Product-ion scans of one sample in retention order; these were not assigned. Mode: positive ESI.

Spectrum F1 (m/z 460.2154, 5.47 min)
107.965:75 149.078:63 153.061:70 173.079:61 179.056:80 183.061:73 188.105:66 240.137:68 245.089:61 287.160:66 319.957:79 374.948:59 375.210:82 383.218:100 395.917:83 402.233:62 412.128:62 444.905:65

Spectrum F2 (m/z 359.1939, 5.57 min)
115.091:27 143.088:26 149.093:21 195.002:26 201.123:27 208.103:22 220.946:27 222.947:21 283.176:20 287.198:28 288.920:35 290.922:22 297.309:31 325.785:23 341.148:21 341.216:26 357.155:38 357.201:100

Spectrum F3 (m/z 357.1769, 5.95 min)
95.091:56 137.100:60 141.072:59 174.138:56 199.131:65 210.885:69 217.078:59 239.172:55 256.098:80 275.193:100 277.205:72 278.216:63 288.924:56 293.731:77 300.218:72 321.243:95 328.133:65 355.149:61

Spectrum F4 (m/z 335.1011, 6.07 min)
109.103:52 113.093:52 119.084:48 132.032:46 133.088:52 149.063:49 152.139:56 223.066:50 225.168:55 243.172:100 244.178:47 245.152:51 253.966:50 273.185:48 274.195:51 289.185:81 319.236:68 331.261:47

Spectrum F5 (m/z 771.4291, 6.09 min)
181.117:75 209.002:100 226.951:79 227.200:75 292.233:74 308.999:72 317.201:77 335.144:85 343.006:74 347.249:75 372.168:81 428.899:75 586.098:75 599.369:100 632.883:77 702.840:85 727.919:94 768.584:72

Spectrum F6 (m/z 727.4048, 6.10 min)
169.129:73 178.123:73 190.107:60 226.952:100 288.933:64 290.989:59 302.144:58 303.155:95 305.168:92 335.123:100 347.152:67 359.206:66 402.224:66 414.275:70 427.273:81 431.805:64 528.521:63 600.851:67

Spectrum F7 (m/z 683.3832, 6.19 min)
197.083:92 264.128:79 271.160:73 291.239:81 305.178:89 315.157:84 387.248:71 401.233:100 402.230:74 403.252:82 412.245:69 420.188:77 479.828:82 539.425:79 602.417:69 619.451:69 639.884:68 665.721:64

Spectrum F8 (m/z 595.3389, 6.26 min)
141.058:64 173.082:55 195.118:51 202.077:47 229.105:54 270.989:48 303.131:48 315.192:83 317.208:100 331.171:53 338.997:47 343.794:56 375.205:49 451.889:47 453.185:47 509.270:77 530.100:49 593.117:69

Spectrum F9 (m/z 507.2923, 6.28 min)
135.004:58 142.064:62 171.044:100 178.117:85 209.074:71 232.108:78 232.133:78 233.906:55 290.799:82 315.139:60 315.213:71 324.912:77 392.251:63 435.234:69 442.152:57 459.270:72 467.837:65 504.244:57

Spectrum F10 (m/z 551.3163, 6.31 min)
155.066:58 180.100:65 186.082:61 199.093:54 243.114:65 274.142:56 276.125:57 284.710:57 287.146:61 327.239:58 375.687:58 425.227:82 442.051:56 466.249:100 483.850:76 494.056:73 509.152:65 548.333:58

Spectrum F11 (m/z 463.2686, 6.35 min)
125.065:64 127.039:79 178.093:47 198.120:65 215.089:59 224.927:52 259.058:49 265.969:65 286.129:48 287.960:47 303.138:66 325.210:59 359.240:58 377.185:100 405.194:53 422.197:51 423.461:48 443.315:48

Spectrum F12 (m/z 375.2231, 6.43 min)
131.062:58 181.087:62 189.126:62 211.096:68 226.954:67 261.115:67 273.145:57 283.273:79 289.170:60 291.896:58 300.035:65 324.077:61 333.151:79 357.222:62 360.244:79 373.198:90 373.229:61 373.266:100

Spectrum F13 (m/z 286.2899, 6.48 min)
109.063:92 119.088:100 157.102:65 171.110:59 199.149:68 201.162:59 203.176:73 217.110:64 218.110:68 220.955:75 225.115:75 257.239:79 266.099:64 268.300:68 269.217:62 284.291:70 284.333:100

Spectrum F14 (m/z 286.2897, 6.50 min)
98.094:53 131.080:45 144.106:46 151.076:59 162.048:47 167.083:46 167.140:51 192.167:48 207.137:58 224.050:48 228.158:45 245.020:53 252.949:55 256.076:59 258.149:54 258.178:52 284.293:77 284.330:100

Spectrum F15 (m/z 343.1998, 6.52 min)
137.135:15 158.968:15 169.043:16 179.152:16 185.117:17 216.843:21 225.184:40 235.104:17 238.032:17 240.253:18 254.207:17 267.142:15 284.933:15 301.145:17 326.276:16 327.209:17 341.165:100 341.201:34

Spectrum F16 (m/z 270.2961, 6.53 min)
95.085:98 127.113:93 135.002:86 135.028:75 147.112:88 172.169:84 177.080:100 179.140:84 187.146:73 205.197:68 225.190:43 259.157:96

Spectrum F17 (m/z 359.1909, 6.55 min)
107.082:6 141.103:7 203.017:7 232.069:6 253.114:8 253.158:6 279.192:100 280.197:32 313.164:9 317.226:7 333.903:6 341.169:8 341.221:6 356.357:6 357.129:7 357.198:16 357.244:6 357.323:6

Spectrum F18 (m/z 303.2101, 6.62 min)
91.054:26 119.084:35 121.103:29 131.085:44 133.103:50 145.103:32 159.114:36 171.122:28 173.133:67 175.149:42 195.141:26 197.133:36 215.144:26 215.175:44 239.178:96 257.191:100 285.225:27 301.133:37

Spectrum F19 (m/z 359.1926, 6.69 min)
192.108:16 226.952:17 229.130:11 231.062:10 231.136:63 232.140:17 272.174:100 273.179:11 279.196:27 287.160:9 289.175:13 313.178:63 314.182:10 336.135:10 341.211:9 342.201:13 357.137:13 357.202:11

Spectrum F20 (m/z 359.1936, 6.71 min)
158.973:5 192.116:6 197.102:6 231.138:25 233.145:5 262.152:6 271.166:7 272.175:37 273.179:7 279.194:10 289.172:5 301.179:5 312.162:7 313.177:100 314.178:13 341.207:13 342.209:5 357.197:10

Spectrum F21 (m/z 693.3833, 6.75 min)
134.063:7 231.135:10 232.140:10 287.160:12 299.185:6 301.173:6 313.176:52 314.184:11 329.171:14 341.208:28 345.168:9 357.205:8 358.212:7 359.221:100 360.225:25 441.290:9 511.549:7 567.362:9

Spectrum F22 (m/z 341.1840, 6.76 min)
135.002:59 179.165:59 199.090:62 231.132:54 241.195:67 243.142:100 245.163:67 251.170:62 267.194:57 270.911:54 272.951:54 276.943:62 279.192:56 293.211:57 301.232:54 314.302:54 319.192:68 339.202:58

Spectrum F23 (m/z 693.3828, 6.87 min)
181.079:6 192.112:7 194.090:4 207.097:5 209.117:7 221.114:6 233.115:22 234.118:6 246.158:4 249.111:4 273.145:30 274.149:7 289.137:4 290.158:4 341.207:9 357.203:13 359.219:100 360.221:25

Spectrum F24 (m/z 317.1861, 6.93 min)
109.082:10 116.075:13 123.044:11 137.098:10 145.106:18 159.121:10 169.119:10 174.138:10 185.129:14 189.173:11 209.138:10 217.125:12 263.238:10 283.169:10 301.214:19 307.198:11 315.187:12 315.226:100

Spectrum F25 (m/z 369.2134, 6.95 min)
94.071:60 135.111:59 136.130:75 141.960:63 156.982:59 170.064:55 206.019:61 225.094:76 283.166:80 285.948:64 308.056:53 324.328:71 327.232:100 328.234:55 344.208:56 353.243:60 367.168:83 367.246:64

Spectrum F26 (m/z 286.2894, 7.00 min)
124.028:19 135.002:24 144.099:20 155.084:21 163.151:24 182.160:19 189.082:20 199.149:22 220.930:28 225.222:19 227.122:21 257.265:18 261.041:23 267.246:21 268.298:51 270.242:21 284.097:20 284.332:100

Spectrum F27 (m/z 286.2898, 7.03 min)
105.067:46 109.105:49 125.094:40 147.119:51 156.091:55 157.007:40 158.963:40 162.142:43 171.119:54 173.132:50 175.153:40 244.108:43 254.296:44 267.184:46 268.301:43 269.226:43 270.230:96 284.331:100

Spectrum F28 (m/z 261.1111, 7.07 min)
97.990:59 113.000:54 203.179:47 205.123:54 237.989:74 258.286:45 259.076:53 259.289:100

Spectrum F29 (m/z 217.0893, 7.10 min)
98.946:52 127.889:72 132.007:47 139.003:58 142.124:44 157.132:55 180.077:45 184.080:42 185.056:48 186.960:54 188.094:100 190.124:72 191.022:43 198.051:42 200.024:40 213.078:38 215.088:92 215.124:52

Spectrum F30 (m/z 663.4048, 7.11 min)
107.965:7 167.104:6 221.133:9 226.952:10 256.914:6 289.231:7 341.208:100 342.214:31 343.223:12 345.143:8 345.242:51 346.250:6 357.884:6 369.253:7 373.236:6 443.270:7 593.777:6 647.401:6

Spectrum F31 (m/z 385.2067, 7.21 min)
181.082:12 205.118:9 218.126:12 221.127:12 257.150:26 269.147:9 298.191:42 311.204:11 315.189:10 327.193:18 337.176:10 339.194:100 340.200:32 356.192:10 367.222:48 368.234:13 369.238:12 383.219:20

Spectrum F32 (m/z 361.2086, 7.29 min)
173.093:19 194.129:30 223.128:35 232.144:19 233.151:19 233.180:12 234.158:23 235.131:65 237.141:15 262.150:13 273.181:15 274.190:100 275.197:17 314.188:13 315.194:85 316.194:28 343.222:48 359.217:21

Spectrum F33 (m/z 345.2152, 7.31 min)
109.067:11 128.059:12 136.084:12 137.098:13 139.080:12 152.059:14 171.124:11 185.104:15 187.113:20 203.146:16 204.147:11 207.117:15 231.176:10 239.179:10 249.199:11 263.176:12 299.199:19 343.226:100

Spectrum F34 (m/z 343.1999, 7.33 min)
94.075:21 131.083:41 139.080:18 145.102:36 169.101:49 173.135:35 181.102:18 190.992:20 192.118:21 197.100:23 207.123:24 221.157:18 229.124:26 243.183:18 299.208:37 322.746:19 341.210:100 341.264:25

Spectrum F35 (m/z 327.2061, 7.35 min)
128.062:61 131.083:61 143.084:70 159.116:80 171.081:74 183.116:58 189.006:59 214.159:55 217.044:86 218.052:59 239.148:58 249.132:68 263.186:61 281.188:100 286.305:61 295.118:59 300.184:66 310.944:72

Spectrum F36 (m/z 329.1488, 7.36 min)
93.071:45 95.089:42 105.076:52 111.082:49 143.090:50 147.119:47 153.069:57 173.132:43 197.093:58 207.140:58 217.062:49 218.058:46 235.202:43 239.059:44 281.207:47 297.247:43 327.183:72 327.234:100

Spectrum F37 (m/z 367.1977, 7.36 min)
118.029:29 124.083:61 137.133:40 193.084:32 196.109:48 223.155:33 259.020:31 286.315:34 287.309:33 297.244:37 303.055:36 327.244:44 329.172:100 329.230:29 364.239:29 365.108:27 365.180:36 365.211:26

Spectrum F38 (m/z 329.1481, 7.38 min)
95.091:29 131.086:33 135.118:31 147.117:38 183.119:32 201.128:37 207.174:30 215.144:56 217.048:63 235.193:54 241.211:30 247.102:31 253.198:70 265.201:47 283.203:58 285.279:41 326.375:32 327.232:100

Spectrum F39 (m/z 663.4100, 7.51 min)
194.106:8 220.935:9 252.896:9 318.216:8 321.202:8 322.271:9 323.136:7 323.258:10 343.225:100 344.231:13 345.225:11 361.233:14 367.232:7 371.282:8 383.261:8 385.195:8 530.852:8 648.479:8

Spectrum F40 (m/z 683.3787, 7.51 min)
163.075:5 181.093:6 189.148:6 215.139:6 231.131:6 232.078:5 258.099:8 319.218:9 343.223:100 344.226:35 345.231:6 361.229:6 362.243:7 365.147:6 385.172:7 426.788:6 663.477:7 679.358:6

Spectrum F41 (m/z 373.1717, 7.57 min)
135.005:25 145.101:25 163.134:21 175.148:21 215.127:24 228.092:25 241.161:20 246.018:19 304.893:22 305.171:41 306.929:19 310.211:19 340.183:24 350.739:22 360.671:25 371.151:39 371.206:20 371.252:100

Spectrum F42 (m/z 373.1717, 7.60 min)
93.090:5 103.955:5 145.101:6 164.950:4 165.091:7 181.128:6 220.932:5 221.082:5 263.945:5 284.261:5 293.179:5 293.973:5 303.134:6 307.864:5 350.169:5 357.147:5 371.159:8 371.255:100

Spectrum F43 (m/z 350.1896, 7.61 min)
151.054:27 155.091:23 155.118:25 175.145:23 179.069:27 209.120:22 210.136:28 250.129:22 256.162:22 262.132:28 262.154:27 276.175:57 277.178:49 304.171:100 305.174:44 322.184:34 336.303:24 347.278:23

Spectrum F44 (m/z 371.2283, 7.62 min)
125.080:75 161.097:63 185.039:73 192.068:69 253.159:61 275.208:61 283.253:64 286.904:63 289.908:79 305.157:66 309.220:67 325.214:63 331.856:66 332.164:81 344.260:84 351.824:81 369.183:69 369.263:100

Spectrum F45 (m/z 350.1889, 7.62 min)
109.084:12 109.098:12 137.026:18 141.053:13 146.098:17 149.027:13 191.083:15 208.116:20 218.098:16 234.132:24 276.173:14 304.174:100 305.179:39 306.172:15 320.175:13 322.182:39 347.255:17 348.264:29

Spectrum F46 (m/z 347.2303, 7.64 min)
113.028:27 144.085:30 145.104:26 169.090:24 178.070:25 189.102:24 206.096:41 208.132:32 258.134:23 262.125:33 276.178:42 277.185:30 300.932:26 304.173:100 305.177:29 322.193:35 344.232:29 345.232:34

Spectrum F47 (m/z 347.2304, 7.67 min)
105.068:33 127.071:39 131.085:35 136.021:37 140.105:40 145.106:34 149.095:41 206.988:42 227.000:38 249.192:31 262.893:32 276.182:46 283.213:34 301.212:31 304.173:82 345.023:44 345.146:47 345.238:100

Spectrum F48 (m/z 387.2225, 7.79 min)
211.110:7 217.120:12 219.135:6 220.142:16 221.111:6 258.160:26 260.171:10 261.147:15 261.188:8 270.150:7 273.143:9 275.160:7 299.162:100 300.165:22 301.177:24 369.242:26 370.240:8 385.233:10

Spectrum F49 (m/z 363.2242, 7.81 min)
117.069:7 135.077:10 147.121:10 226.945:7 234.160:45 247.169:11 248.169:7 249.143:13 263.162:8 274.153:14 275.162:100 276.167:22 277.165:11 306.264:8 322.276:12 345.244:21 346.248:11 361.231:16

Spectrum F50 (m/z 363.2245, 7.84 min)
110.036:4 135.078:5 175.107:5 223.132:5 226.951:4 233.148:6 234.160:28 235.162:4 247.166:5 251.159:5 259.203:4 263.158:9 274.154:6 275.162:100 276.164:23 323.282:4 345.239:15 346.246:14

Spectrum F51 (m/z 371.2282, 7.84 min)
142.071:6 145.101:8 168.103:7 171.116:6 177.099:6 185.134:6 187.118:6 190.140:6 199.146:6 226.125:6 227.107:6 247.158:6 302.165:6 309.181:7 326.222:6 329.176:6 331.262:6 369.239:100

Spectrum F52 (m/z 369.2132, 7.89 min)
112.120:79 137.061:75 141.063:79 151.006:70 201.114:70 205.123:85 215.113:85 239.136:81 247.136:70 263.219:83 266.041:100 275.195:72 289.191:89 313.163:79 313.211:72 330.079:83 331.248:81 353.263:96

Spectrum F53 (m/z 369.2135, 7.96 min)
147.116:79 163.136:62 189.158:64 253.215:93 257.060:61 263.131:68 281.137:79 299.140:58 303.162:66 307.222:100 322.139:61 329.193:60 331.182:64 353.245:68 358.392:65 367.207:77 367.252:73 367.284:73

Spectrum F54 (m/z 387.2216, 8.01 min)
117.069:18 120.103:8 121.031:7 178.095:14 209.089:8 216.141:13 217.084:9 219.100:100 220.109:7 259.136:9 263.183:8 287.161:7 307.234:9 322.236:10 345.242:12 369.224:8 385.290:8 385.352:9

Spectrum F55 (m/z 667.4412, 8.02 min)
137.875:4 155.032:4 235.095:4 305.189:4 307.222:15 343.221:7 345.241:100 346.244:24 347.242:4 348.247:4 349.195:4 373.121:5 387.217:17 388.213:6 451.231:4 609.427:4 664.401:4 665.443:6

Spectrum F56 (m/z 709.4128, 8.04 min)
135.081:5 148.086:4 219.095:12 282.868:6 343.226:8 344.231:10 345.242:100 346.242:29 346.283:4 347.242:5 367.219:5 387.214:28 388.218:12 389.299:5 447.904:5 470.859:4 705.497:5 707.480:6

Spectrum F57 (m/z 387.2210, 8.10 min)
129.095:29 167.068:57 179.067:100 180.075:30 193.114:34 200.082:32 202.105:37 224.149:44 255.173:43 272.172:29 287.204:28 294.328:31 319.132:26 368.725:28 370.247:34 385.185:44 385.274:41 385.346:42

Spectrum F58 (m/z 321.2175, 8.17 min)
79.981:22 101.007:21 117.071:29 128.069:24 145.102:39 160.133:28 161.134:32 169.124:22 173.073:22 173.124:21 177.113:27 213.170:22 241.196:45 259.212:36 277.217:98 301.153:22 319.142:24 319.223:100

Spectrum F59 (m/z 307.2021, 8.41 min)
121.018:16 123.130:13 128.955:16 149.134:14 151.101:14 168.999:13 196.882:17 217.212:16 218.278:14 218.869:14 219.208:18 231.140:18 245.233:13 263.903:14 265.862:14 285.034:17 304.265:14 305.159:100

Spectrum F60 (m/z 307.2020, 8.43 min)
137.098:13 149.025:15 150.044:17 158.960:14 185.153:12 208.873:13 245.226:11 247.145:17 262.026:12 263.231:22 264.133:12 265.149:11 268.229:17 269.286:13 280.034:16 284.184:19 305.102:15 305.158:100

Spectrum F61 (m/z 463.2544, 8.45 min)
155.084:72 159.121:72 226.952:74 235.095:100 242.278:72 310.922:82 332.941:86 361.245:84 370.925:76 383.214:94 395.256:92 424.359:90 444.242:72 448.311:98

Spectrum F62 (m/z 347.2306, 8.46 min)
133.084:10 145.101:8 147.996:8 171.109:8 183.139:7 209.135:8 251.228:7 270.220:7 272.311:7 273.060:10 281.901:9 303.231:7 304.119:8 307.232:9 307.260:9 328.216:11 345.076:8 345.239:100

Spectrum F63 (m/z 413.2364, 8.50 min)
121.102:10 123.116:11 159.120:19 173.131:10 175.148:25 205.081:24 215.180:16 231.863:11 271.240:15 285.891:11 293.228:27 293.735:11 347.258:13 351.235:10 353.245:100 354.249:31 370.232:10 371.154:11

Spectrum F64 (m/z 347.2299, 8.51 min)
132.969:30 143.083:40 151.108:31 156.079:31 177.123:34 201.117:43 212.912:35 227.143:30 247.207:35 303.239:32 345.148:36 345.234:100

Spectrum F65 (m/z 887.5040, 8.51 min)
257.077:10 415.110:10 531.245:17 548.243:19 549.250:49 550.257:17 551.267:10 559.234:17 561.261:11 577.255:10 577.345:10 578.242:10 591.257:76 592.255:20 608.262:39 609.268:100 610.270:51 611.271:24

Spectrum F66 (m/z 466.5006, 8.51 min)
151.142:77 188.145:77 242.285:100 268.167:75 283.045:89 327.186:68 351.891:87 385.238:81 424.301:79 427.290:83 432.247:77 433.299:70 440.167:85 451.218:74 463.261:91 463.779:83 464.293:75 464.727:91

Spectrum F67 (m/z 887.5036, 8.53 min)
226.953:21 317.869:11 379.268:12 468.359:10 521.211:14 542.360:12 548.245:16 549.251:50 550.251:20 551.241:11 559.231:20 577.239:12 591.260:42 592.266:22 608.260:28 609.269:100 610.273:28 611.274:27

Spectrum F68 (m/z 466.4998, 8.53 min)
95.085:68 129.070:49 143.069:50 214.250:53 215.264:55 241.007:62 242.278:100 270.312:62 272.180:58 292.077:53 345.986:57 347.943:61 391.193:51 405.339:68 438.179:61 463.287:58 463.323:50 464.291:65

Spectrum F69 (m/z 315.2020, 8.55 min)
149.127:38 200.869:46 207.109:30 223.266:54 239.152:32 255.107:28 267.237:39 271.226:41 281.088:43 281.251:44 293.105:32 311.804:33 313.144:30 313.214:100 313.329:63

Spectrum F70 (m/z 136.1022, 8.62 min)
100.117:18 106.062:9 107.071:13 120.079:14 121.088:100 122.092:9 134.116:11

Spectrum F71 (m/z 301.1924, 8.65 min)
109.101:83 133.083:69 159.965:75 181.039:75 184.889:76 197.231:71 201.857:69 209.189:81 213.118:86 213.165:100 217.955:86 225.940:78 227.194:76 253.222:71 257.253:75 265.172:75 297.233:69 298.322:76

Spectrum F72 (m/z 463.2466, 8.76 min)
148.988:62 166.092:64 260.113:64 261.913:69 263.173:91 292.056:74 310.161:79 333.129:79 351.701:86 359.285:66 381.133:97 385.273:67 391.200:100 438.857:62 441.236:72 443.168:72 461.165:71 461.325:78

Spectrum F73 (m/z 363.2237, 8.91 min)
95.087:35 129.048:34 155.111:43 158.962:100 206.108:39 218.082:42 226.946:80 228.957:46 247.882:34 305.252:41 314.851:33 316.176:34 318.376:51 323.076:49 344.161:35 360.373:39 361.152:38 361.268:34

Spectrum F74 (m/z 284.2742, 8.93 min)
55.934:70 97.067:63 111.115:56 123.121:71 125.096:75 133.104:63 147.119:55 159.161:62 166.924:53 177.107:64 189.165:60 197.116:55 198.992:58 199.169:73 236.039:53 244.099:82 247.244:100 248.242:75

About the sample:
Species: Cyanobacteria
MS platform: maXis
Preparation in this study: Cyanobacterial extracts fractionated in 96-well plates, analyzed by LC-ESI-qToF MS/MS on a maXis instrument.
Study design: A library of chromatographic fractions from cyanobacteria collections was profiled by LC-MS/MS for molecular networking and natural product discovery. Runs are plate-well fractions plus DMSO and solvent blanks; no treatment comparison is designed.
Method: LC-ESI-qToF MS/MS, maXis
Dataset: Cyanobacteria
